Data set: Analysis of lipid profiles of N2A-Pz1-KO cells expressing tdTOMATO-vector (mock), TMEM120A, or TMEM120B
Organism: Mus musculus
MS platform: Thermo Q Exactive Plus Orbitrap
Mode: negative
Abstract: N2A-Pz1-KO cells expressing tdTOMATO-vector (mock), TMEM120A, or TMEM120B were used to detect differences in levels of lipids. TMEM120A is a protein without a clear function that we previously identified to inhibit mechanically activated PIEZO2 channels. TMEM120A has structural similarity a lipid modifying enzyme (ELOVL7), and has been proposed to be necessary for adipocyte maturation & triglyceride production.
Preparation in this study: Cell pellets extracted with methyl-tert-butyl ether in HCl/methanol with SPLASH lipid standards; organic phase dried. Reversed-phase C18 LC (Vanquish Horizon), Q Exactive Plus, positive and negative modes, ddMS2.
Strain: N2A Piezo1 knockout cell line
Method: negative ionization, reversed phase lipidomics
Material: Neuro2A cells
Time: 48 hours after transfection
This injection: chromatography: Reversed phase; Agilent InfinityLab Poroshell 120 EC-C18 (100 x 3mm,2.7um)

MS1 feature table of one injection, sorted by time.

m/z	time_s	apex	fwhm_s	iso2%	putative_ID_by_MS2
748.5244	750	2.1e6	15	-
519.3478	750	1.4e6	15	-
339.3267	750	8.0e5	16	-
806.4998	750	7.4e5	13	-
1179.7388	750	6.9e5	12	27
883.5372	752	1.6e7	13	-	PI 38:5, C47H81O13P [M-H]-
733.5512	752	1.7e6	10	11	C39H78N2O8P-
965.5414	752	1.6e6	13	-
822.5530	754	1.0e6	17	15
832.5151	754	7.2e5	13	-
740.5471	755	6.9e6	12	10
335.2955	755	3.1e6	10	3
635.4530	755	2.4e6	12	10
753.5442	755	7.0e5	12	-
736.5143	756	8.4e6	12	-	PC 28:0, C36H72NO8P [M+CH3COO]-
297.2798	756	2.3e6	12	-
809.5199	756	9.0e5	13	-	PI 32:0, C41H79O13P [M-H]-
666.4713	757	1.4e6	13	-
855.5405	758	1.4e6	14	-
818.5182	758	1.1e6	12	-
738.5207	758	8.5e5	12	-
773.5361	759	1.7e7	16	13	PG 36:2, C42H79O10P [M-H]-
645.4501	759	8.0e5	13	-	PA 32:1, C35H67O8P [M-H]-
859.5378	760	3.4e6	19	16	PI 36:3, C45H81O13P [M-H]-
843.5429	760	1.1e6	12	13	C45H80O12P-
835.5352	763	1.1e7	22	-	PI 34:1, C43H81O13P [M-H]-
759.5685	763	3.1e6	12	12	C39H77N2O6P [M+CH3COO]-
721.5036	763	9.6e5	12	-	PG 32:0, C38H75O10P [M-H]-
917.5393	763	9.5e5	10	18
838.5488	763	7.3e5	27	-
869.5581	764	1.9e6	14	19	C47H82O12P-
784.5165	765	6.9e5	17	-
799.5515	766	1.3e6	17	-	PG 38:3, C44H81O10P [M-H]-
762.5323	767	7.8e6	13	12
829.5229	767	9.3e5	11	12
943.5574	768	2.5e6	13	18
844.5342	768	8.8e5	14	-
520.3511	768	8.1e5	13	-
861.5532	768	3.7e7	16	15
747.5188	768	1.3e7	13	10	PG 34:1, C40H77O10P [M-H]-
760.5160	769	1.3e7	15	-	PS 34:1, C40H76NO10P [M-H]-
909.5521	770	2.4e6	11	-	PI 40:6, C49H83O13P [M-H]-
519.3477	770	2.0e6	13	-
782.4977	770	1.5e6	14	-	C40H74NNaO10P-
666.5093	770	7.8e5	13	-
967.5569	772	3.8e6	12	-
1410.8522	772	9.1e5	12	42
885.5527	773	6.1e7	13	-
750.5298	773	7.1e5	13	-
808.5144	775	9.4e5	30	-	C42H76NNaO10P-
776.5562	776	2.1e6	13	-
856.5148	776	1.1e6	13	-	C46H76NNaO10P-
873.5532	776	1.1e6	11	-	PI 37:3, C46H83O13P [M-H]-
790.5534	776	6.3e5	13	-
311.2955	777	3.8e7	10	2
834.5306	777	1.1e7	13	-	PS 40:6, C46H78NO10P [M-H]-
786.5313	777	8.4e6	15	-	PS 36:2, C42H78NO10P [M-H]-
911.5681	777	4.2e6	13	-	PI 40:5, C49H85O13P [M-H]-
810.5311	777	4.0e6	13	-
393.2985	777	1.1e6	10	-
417.3201	777	1.0e6	10	-
353.3424	777	1.0e6	16	-
821.5564	777	9.7e5	14	-	C43H82O12P-
1207.7692	777	9.3e5	9	24
849.5530	777	8.1e5	12	-
373.3130	778	1.1e6	12	17
647.4657	779	9.7e5	14	-
367.3580	781	2.7e6	14	4
365.3424	781	1.1e6	16	-	C24H45O2-
801.5672	783	3.1e6	15	-	PG 38:2, C44H83O10P [M-H]-
673.4830	783	2.0e6	13	-	PA 34:1, C37H71O8P [M-H]-
858.5309	783	8.0e5	11	-
836.5487	783	8.5e6	15	-	PS 40:5, C46H80NO10P [M-H]-
843.5882	783	2.7e6	10	17
823.5989	783	6.6e5	10	-
761.5842	784	3.3e7	11	12
337.3111	784	8.1e6	12	3
876.5722	784	9.7e5	15	-
737.5379	784	6.6e5	9	34
871.5737	785	3.2e6	11	-
847.5744	785	1.2e6	13	-	C45H84O12P-
812.5468	787	3.5e6	17	-
875.5686	787	1.8e6	15	-	PI 37:2, C46H85O13P [M-H]-
969.5726	787	1.2e6	15	-
746.5350	787	1.1e6	13	-	C40H78NO9P [M-H]-
887.5680	788	2.8e7	15	-	PI 38:3, C47H85O13P [M-H]-
1467.1147	788	6.5e5	8	43
764.5472	788	3.8e7	11	12	PC 30:0, C38H76NO8P [M+CH3COO]-
863.5687	788	2.8e7	12	14
846.5512	788	2.6e6	10	-
749.5371	788	1.1e6	10	-
945.5729	788	1.0e6	9	14
826.5619	788	7.8e5	18	-
699.4983	789	1.2e6	16	-	PA 36:2, C39H73O8P [M-H]-
824.6037	790	2.5e6	11	14
796.6552	791	3.5e6	11	12
913.5836	791	2.3e6	12	-	PI 40:4, C49H87O13P [M-H]-
813.5499	791	1.7e6	17	-
723.4981	791	1.1e6	15	-
758.5819	792	1.2e6	10	13	C42H80NO10-
788.5470	793	3.4e7	15	-
775.5520	793	8.4e6	13	11	PG 36:1, C42H81O10P [M-H]-
568.4947	793	1.3e6	9	9
363.3267	793	1.1e6	12	-
1496.0914	793	7.7e5	10	-
787.5995	794	9.3e5	13	-
325.3111	795	1.5e6	9	-
381.3737	795	9.5e5	14	-
767.5220	795	6.0e5	18	-
838.5644	796	4.3e6	18	-
736.4932	797	1.0e6	15	-
1438.8822	797	9.0e5	10	32
1520.0910	797	8.8e5	10	-
748.9496	797	6.5e5	11	-
790.5621	798	7.1e7	13	12
872.5660	798	3.6e6	13	13
1522.1048	798	1.8e6	10	42
850.6214	798	1.4e6	13	-
766.5187	798	9.2e5	17	-
971.5882	798	7.0e5	12	-
889.5838	798	2.0e7	15	-	PI 38:2, C47H87O13P [M-H]-
852.5795	798	1.2e6	14	-
790.2795	800	1.4e7	13	5
852.2961	800	1.1e6	11	-
851.6248	800	7.0e5	13	-
766.2354	801	1.8e6	14	33
793.5370	801	9.0e5	18	-
1235.8026	801	8.1e5	11	25
1464.8968	802	7.7e5	14	-
594.5101	803	2.3e6	13	9
778.5632	803	1.6e6	13	12
1548.1199	803	1.1e6	10	45
761.9573	803	6.7e5	13	-
842.5857	803	8.0e5	4	-
816.5776	804	3.6e7	16	14	PC 34:2, C42H80NO8P [M+CH3COO]-
898.5814	804	2.0e6	11	-
764.5162	807	6.4e5	5	-
750.5683	808	8.4e6	11	11	C38H78NO7P [M+CH3COO]-
597.4846	808	1.2e6	8	-
501.4158	808	1.0e6	10	-
570.4659	808	7.7e5	9	-
582.5102	808	7.6e5	11	-
811.6217	808	1.5e7	11	12
840.5798	808	6.4e6	14	-	C46H84NO10P [M-H]-
814.5622	808	4.6e6	18	-	PS 38:2, C44H82NO10P [M-H]-
688.4937	808	4.5e6	14	9
802.5613	808	1.7e6	23	-	PC 33:2, C41H78NO8P [M+CH3COO]-
849.5897	808	1.4e6	14	-	C45H86O12P-
203.0326	808	1.1e6	18	-
810.6155	808	9.5e5	11	-
725.5139	808	7.3e5	13	-
893.6260	808	6.9e5	9	-
762.5106	809	5.7e6	10	-	PE 38:6, C43H74NO8P [M-H]-
804.5780	809	5.5e6	13	-
774.5680	809	3.3e6	12	-
915.5994	809	1.5e6	16	-	PI 40:3, C49H89O13P [M-H]-
311.1686	809	1.3e6	12	-
798.5674	809	8.7e5	10	-
793.2536	809	7.7e5	16	-
585.4847	809	6.6e5	9	-
878.5946	809	6.1e5	15	-
738.5087	810	1.4e7	9	10	PE 36:4, C41H74NO8P [M-H]-
714.5090	810	1.2e7	10	10	PE 34:2, C39H74NO8P [M-H]-
866.5951	810	5.8e6	11	-
465.3312	810	1.3e6	6	33
536.3564	810	1.1e6	9	-
875.6051	810	1.1e6	8	-
535.3600	810	6.7e5	9	-
891.5993	811	4.1e6	10	-
701.5140	811	2.4e6	13	11
860.3586	811	1.6e6	11	-
489.3754	811	1.3e6	8	-
722.5141	811	1.2e6	8	16
894.6104	811	8.6e5	14	-
788.5264	812	7.4e6	9	-
339.3267	813	1.2e7	10	3
842.5953	813	8.5e6	16	-
718.3158	813	2.4e6	11	8
709.5531	813	1.7e6	9	10
764.5263	813	2.0e7	17	12	PE 38:5, C43H76NO8P [M-H]-
776.5837	813	1.7e7	11	13	PC O-32:1, C40H80NO7P [M+CH3COO]-
789.6150	813	5.0e6	9	13	C41H83N2O6P [M+CH3COO]-
866.2294	813	1.7e6	7	31
893.2479	813	1.2e6	7	-
830.5929	814	2.8e6	10	-	PC 35:2, C43H82NO8P [M+CH3COO]-
917.6149	815	1.3e6	8	18
858.5876	815	7.7e5	9	-
727.5293	815	6.4e5	13	-
768.5343	815	6.1e5	7	36
792.5782	816	3.6e7	9	12
852.6368	816	9.4e6	10	15
890.2734	816	7.5e6	10	6
874.5822	816	1.7e6	7	11
854.5954	816	1.0e6	7	-
365.3424	817	6.7e6	15	3	C24H45O2-
762.9651	817	1.4e6	6	-
1466.9122	817	1.1e6	7	41
395.3893	817	9.5e5	18	-
1173.7625	817	6.8e5	13	-
795.5529	818	6.9e5	17	-
